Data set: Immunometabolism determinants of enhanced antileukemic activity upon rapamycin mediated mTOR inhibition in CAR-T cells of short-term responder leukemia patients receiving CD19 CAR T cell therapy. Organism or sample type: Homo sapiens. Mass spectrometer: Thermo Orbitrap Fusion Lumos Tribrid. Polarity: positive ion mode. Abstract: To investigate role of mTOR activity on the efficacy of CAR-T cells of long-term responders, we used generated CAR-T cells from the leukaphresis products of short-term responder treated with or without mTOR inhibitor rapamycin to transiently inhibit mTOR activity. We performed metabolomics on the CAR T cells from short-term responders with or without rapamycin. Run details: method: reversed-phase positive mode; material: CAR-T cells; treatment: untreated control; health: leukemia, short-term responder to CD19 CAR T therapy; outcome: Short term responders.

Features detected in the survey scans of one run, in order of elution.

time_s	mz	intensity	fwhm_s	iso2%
642	622.364	2.7e5	6	-
643	652.411	1.2e6	5	10
643	336.238	2.9e5	31	-
643	335.224	2.8e5	6	-
644	123.080	1.2e6	6	-
645	139.982	8.5e5	26	-
645	294.191	6.9e5	31	-
645	450.270	4.6e5	5	-
647	348.722	4.2e5	4	-
647	118.086	1.0e6	5	-
647	111.080	7.9e5	6	-
647	357.236	6.9e5	5	-
647	696.437	5.5e5	5	-
648	237.148	1.3e6	6	-
650	370.735	4.0e5	6	-
651	379.249	1.1e6	4	-
651	111.020	7.4e5	13	-
652	123.080	1.4e6	9	-
652	118.086	9.8e5	6	-
652	216.159	2.9e5	10	-
654	401.262	7.8e5	5	-
654	218.139	4.9e5	7	-
654	392.749	4.3e5	4	-
656	285.131	6.6e5	16	-
656	245.138	6.3e5	6	-
657	287.147	2.7e5	16	-
658	273.167	1.3e6	7	-
658	118.086	1.1e6	139	-
658	251.185	1.0e6	7	-
658	423.275	7.3e5	4	-
659	123.080	1.3e6	3	-
659	271.115	8.4e5	40	-
659	414.762	2.9e5	5	-
659	217.106	2.9e5	8	-
659	228.232	2.9e5	4	-
660	218.212	6.7e5	4	-
660	274.201	5.0e5	11	-
660	128.951	6.9e5	96	-
660	445.288	4.6e5	5	-
662	201.112	4.8e5	6	-
662	352.233	1.5e6	31	-
662	223.094	3.5e5	10	-
663	109.101	1.5e6	6	-
663	467.301	4.2e5	4	-
664	299.110	1.6e6	4	-
664	294.155	8.9e5	4	-
664	322.186	6.5e5	5	-
664	277.128	4.5e5	5	-
664	246.170	3.9e5	15	-
664	127.112	3.0e5	8	-
665	321.131	9.1e5	8	-
665	299.149	7.6e5	9	-
665	165.076	2.9e5	5	-
667	186.222	1.2e6	4	-
667	345.152	5.0e5	30	-
667	195.101	2.9e5	43	-
667	144.175	2.8e5	5	-
668	123.080	1.6e6	10	-
668	392.228	5.7e5	6	-
668	279.120	4.4e5	24	-
669	274.165	9.9e5	12	-
669	434.275	7.8e5	6	-
669	302.196	7.4e5	19	-
669	219.138	4.1e5	6	-
676	123.080	1.7e6	7	-
676	244.154	4.1e5	25	-
677	163.133	1.2e6	4	-
677	290.196	8.0e5	16	-
677	185.115	6.5e5	4	-
677	262.165	4.5e5	20	-
677	139.018	3.2e5	149	-
678	228.160	3.6e5	4	-
679	434.275	5.3e5	6	-
679	229.144	5.0e5	9	-
681	186.149	3.4e5	6	-
682	246.134	5.5e5	6	-
683	229.107	3.5e5	8	-
683	345.189	3.1e5	37	-
684	198.149	8.4e5	4	-
684	216.159	6.1e5	4	-
684	238.142	3.3e5	5	-
684	410.275	2.8e5	24	-
686	242.175	1.5e6	5	-
686	282.168	4.3e5	6	-
686	142.123	2.9e5	5	-
688	309.227	1.0e6	6	-
688	331.209	8.1e5	6	-
688	355.063	7.2e5	5	-
688	260.186	3.1e5	6	-
688	207.159	3.1e5	4	-
691	152.016	1.5e6	4	-
692	285.206	2.7e5	12	-
693	215.128	7.2e5	6	-
693	233.079	3.6e5	5	-
694	318.228	5.3e5	16	-
695	144.138	1.4e6	6	-
696	171.149	5.3e5	15	-
696	477.230	2.7e5	49	-
697	311.165	9.8e5	54	-
697	327.160	5.2e5	65	-
700	271.172	1.7e6	62	-
700	335.147	6.2e5	10	-
700	244.191	4.9e5	23	-
700	380.191	4.6e5	4	-
701	385.147	8.4e5	4	-
701	348.238	5.9e5	13	-
701	363.165	2.7e5	3	-
702	309.149	5.7e5	53	-
703	237.110	4.0e5	19	-
703	256.154	3.0e5	17	-
704	253.162	7.0e5	60	-
704	217.957	4.8e5	4	-
704	332.225	3.3e5	50	-
706	242.175	6.7e5	5	-
706	264.157	2.7e5	4	-
707	283.190	1.7e6	20	-
707	323.184	1.1e6	35	-
709	256.191	1.5e6	6	-
709	252.157	1.3e6	4	-
709	262.238	6.6e5	4	-
709	184.170	6.2e5	4	-
710	166.159	4.2e5	4	-
710	251.146	4.4e5	54	-
710	296.184	3.8e5	5	-
712	183.138	3.6e5	8	-
712	222.147	7.9e5	6	-
712	165.127	2.7e5	24	-
715	389.251	4.7e5	6	-
715	270.160	2.9e5	55	-
715	384.295	7.4e5	6	-
715	258.170	5.7e5	8	-
716	367.269	6.5e5	6	-
716	277.107	5.4e5	5	-
716	353.145	3.6e5	4	-
716	330.191	3.2e5	47	-
716	205.086	2.8e5	3	-
717	339.179	3.8e5	58	-
717	136.022	4.6e5	17	-
718	216.196	7.4e5	5	-
719	363.178	5.1e5	8	-
719	592.252	4.6e5	4	-
719	315.180	3.2e5	53	-
719	334.222	7.6e5	30	-
719	314.196	3.2e5	13	-
720	263.164	8.6e5	21	-
720	102.034	5.8e5	161	-
721	229.144	7.6e5	6	-
722	212.164	2.9e5	6	-
722	281.175	1.3e6	35	-
722	316.212	7.9e5	22	-
723	321.167	1.5e6	24	-
723	241.180	4.8e5	13	-
723	199.133	3.0e5	10	-
723	382.280	2.9e5	6	-
724	258.206	5.6e5	28	-
724	272.186	3.6e5	8	-
725	344.207	2.7e5	48	-
728	311.270	1.4e6	4	-
728	339.141	5.5e5	31	-
729	153.055	2.7e5	62	-
730	471.183	7.3e5	4	-
730	466.228	4.7e5	4	-
730	230.175	8.1e5	6	-
731	213.148	1.1e6	21	-
731	257.057	9.5e5	4	-
731	274.084	4.0e5	4	-
731	159.080	3.9e5	3	-
731	279.039	3.8e5	3	-
731	408.223	6.4e5	17	-
732	299.185	4.8e5	43	-
732	181.159	4.7e5	62	-
733	198.185	1.3e6	4	-
733	334.186	1.1e6	15	-
733	270.185	1.0e6	4	-
733	180.175	8.6e5	4	-
733	163.148	3.9e5	8	-
733	176.143	3.2e5	4	-
733	208.170	3.1e5	2	-
733	268.227	2.7e5	8	-
733	227.164	3.6e5	9	-
734	213.131	2.8e5	60	-
734	359.206	2.7e5	20	-
735	277.142	2.9e5	47	-
736	253.105	4.4e5	7	-
736	482.259	2.7e5	11	-
738	214.253	1.3e6	10	-
739	232.191	4.2e5	4	-
739	300.181	4.2e5	13	-
740	442.337	1.4e6	6	-
740	200.237	1.3e6	4	-
740	425.311	3.6e5	6	-
740	447.293	2.9e5	5	-
740	197.154	9.0e5	8	-
740	179.143	5.1e5	11	-
741	236.162	1.7e6	5	-
741	327.142	9.7e5	18	-
741	286.958	8.1e5	5	-
741	215.164	4.4e5	7	-
741	415.232	3.0e5	75	-
742	230.248	1.7e6	4	-
742	350.217	9.2e5	9	-
742	284.961	8.4e5	5	-
742	424.254	3.1e5	28	-
743	322.186	1.2e6	8	-
744	396.223	7.4e5	16	-
745	401.178	1.1e6	18	-
745	475.215	5.3e5	9	-
745	470.259	4.4e5	10	-
745	268.191	3.9e5	4	-
745	304.212	3.7e5	38	-
745	445.241	3.2e5	60	-
745	460.223	3.1e5	49	-
745	243.159	6.9e5	5	-
745	368.264	3.0e5	4	-
746	272.258	9.6e5	4	-
746	256.191	4.5e5	6	-
746	244.154	2.9e5	15	-
747	238.180	4.2e5	3	-
747	440.322	3.8e5	6	-
747	228.196	3.2e5	4	-
748	344.207	9.2e5	6	-
748	200.237	8.0e5	4	-
748	349.162	4.7e5	6	-
748	452.249	2.8e5	18	-
749	225.185	4.6e5	23	-
749	528.301	3.2e5	13	-
749	393.189	2.9e5	57	-
749	364.233	1.0e6	22	-
749	302.196	8.4e5	12	-
749	167.143	5.6e5	6	-
749	392.264	4.7e5	22	-
749	288.290	4.2e5	2	-
749	313.201	3.2e5	14	-
749	227.146	3.2e5	58	-
749	185.154	3.1e5	7	-
749	213.131	2.7e5	11	-
750	311.222	1.4e6	18	-
750	351.215	9.7e5	38	-
750	408.259	6.4e5	20	-
750	533.257	4.9e5	40	-
750	293.137	4.5e5	113	-
750	163.075	3.8e5	11	-
750	288.254	3.6e5	8	-
750	330.227	3.5e5	19	-
750	370.192	3.2e5	32	-
750	172.183	3.1e5	3	-
750	401.157	2.8e5	11	-
750	261.110	4.8e5	6	-
752	466.301	3.3e5	21	-
752	288.217	2.9e5	26	-
752	214.253	1.3e6	4	-
752	557.220	6.5e5	4	-
753	271.190	6.0e5	11	-
753	552.265	4.4e5	4	-
753	379.173	4.1e5	86	-
753	464.285	2.8e5	38	-
754	444.228	4.4e5	21	-
754	281.211	3.1e5	25	-
754	259.209	2.8e5	25	-
754	240.196	7.1e5	4	-
754	258.206	4.9e5	6	-
754	374.254	2.8e5	59	-
755	288.290	3.3e5	4	-
756	365.194	6.2e5	122	-
756	151.148	3.1e5	9	-
756	404.228	2.7e5	19	-
756	230.248	7.9e5	4	-
756	437.253	2.9e5	20	-
757	199.169	1.2e6	63	-
757	295.170	1.3e6	60	-
757	297.170	1.0e6	6	-
757	297.186	7.6e5	64	-
757	149.023	3.4e5	5	-
757	378.249	3.0e5	42	-
757	489.230	2.9e5	43	-
757	448.291	2.7e5	36	-
758	263.164	8.0e5	6	-
760	274.201	4.0e5	4	-
761	427.194	3.8e5	102	-
761	591.299	3.8e5	38	-
761	192.138	4.2e5	4	-
761	483.353	2.7e5	3	-
762	239.201	5.1e5	26	-
762	227.164	3.3e5	21	-
762	500.379	1.3e6	6	-
762	327.217	5.6e5	43	-
763	291.196	9.1e5	11	-
763	344.243	8.2e5	14	-
763	313.181	4.5e5	48	-
763	362.181	3.8e5	6	-
764	349.199	1.0e6	46	-
764	518.265	2.8e5	32	-
765	183.174	3.5e5	48	-
765	165.164	3.0e5	9	-
766	175.148	7.2e5	6	-
766	429.248	5.5e5	7	-
766	229.180	5.4e5	5	-
766	229.144	2.9e5	29	-
766	211.169	1.1e6	6	-
766	193.159	8.1e5	6	-
766	451.231	4.2e5	25	-
766	191.143	3.7e5	17	-
767	301.076	1.7e6	4	-
767	293.109	6.1e5	4	-
767	302.233	8.5e5	17	-
767	203.143	2.9e5	13	-
767	137.060	2.7e5	80	-
768	251.201	1.6e6	9	-
768	422.275	2.9e5	38	-
769	411.237	5.2e5	29	-
769	502.269	3.0e5	22	-
769	302.306	1.2e6	4	-
769	571.272	2.8e5	30	-
770	343.188	7.4e5	4	-
770	511.251	4.4e5	116	-
770	498.364	4.1e5	7	-
770	316.176	3.3e5	36	-
770	374.254	2.7e5	4	-
771	258.279	3.5e5	3	-
771	426.218	2.9e5	15	-
771	509.273	2.8e5	5	-
772	587.304	3.5e5	53	-
772	262.178	1.5e6	4	-
772	223.169	1.1e6	7	-
772	305.174	3.5e5	44	-
773	300.217	3.2e5	30	-
774	239.183	1.2e6	50	-
774	273.188	9.2e5	61	-
774	224.063	6.6e5	4	-
774	225.061	5.1e5	4	-
774	272.186	4.8e5	7	-
774	248.059	4.4e5	4	-
774	225.196	3.8e5	3	-
774	343.211	3.0e5	56	-
774	277.142	2.8e5	7	-
774	346.186	3.5e5	3	-
774	284.194	3.4e5	4	-
774	569.293	3.3e5	91	-
774	291.158	3.1e5	55	-
774	155.070	2.8e5	58	-
775	225.149	7.2e5	6	-
775	297.206	5.1e5	49	-
775	506.296	4.0e5	30	-
775	343.295	5.0e5	5	-
775	272.222	4.8e5	6	-
775	233.154	2.8e5	27	-
776	254.212	6.6e5	4	-
776	258.196	6.4e5	43	-
776	421.220	4.0e5	58	-
776	550.322	2.8e5	15	-
777	221.154	5.7e5	10	-
777	497.236	4.3e5	136	-
777	559.309	5.1e5	40	-
777	360.238	4.8e5	99	-
777	633.346	3.7e5	25	-
777	479.225	2.8e5	4	-
777	314.233	2.7e5	9	-
778	423.237	5.1e5	145	-
778	342.227	3.5e5	4	-
778	263.200	2.9e5	22	-
779	585.288	3.2e5	48	-
779	490.301	3.1e5	20	-
779	297.243	9.9e5	5	-
779	435.236	5.9e5	5	-
780	279.232	1.3e6	4	-
780	413.253	1.1e6	5	-
780	355.246	9.5e5	4	-
780	333.264	8.1e5	4	-
780	395.242	5.1e5	7	-
780	575.304	5.6e5	33	-
780	430.280	3.7e5	12	-
780	647.325	2.8e5	12	-
780	427.268	2.8e5	22	-
780	404.228	2.7e5	11	-
781	527.246	3.2e5	11	-
781	284.194	3.1e5	6	-
782	558.421	1.2e6	6	-
782	249.185	6.1e5	40	-
782	177.091	2.7e5	9	-
782	409.162	1.7e6	4	-
782	304.300	1.0e6	4	-
782	307.153	6.2e5	13	-
782	169.122	4.2e5	111	-
782	631.330	4.0e5	72	-
782	399.237	3.7e5	48	-
783	432.238	1.1e6	4	-
783	407.205	3.9e5	94	-
783	265.105	3.6e5	9	-
783	388.269	3.1e5	32	-
783	121.065	3.0e5	6	-
784	415.212	4.8e5	4	-
784	411.273	3.4e5	11	-
784	171.138	3.1e5	5	-
785	543.314	3.0e5	43	-
785	226.123	8.1e5	5	-
785	485.272	6.8e5	55	-
785	378.249	2.9e5	11	-
786	268.199	8.2e5	12	-
786	432.259	4.8e5	52	-
786	553.299	3.5e5	58	-
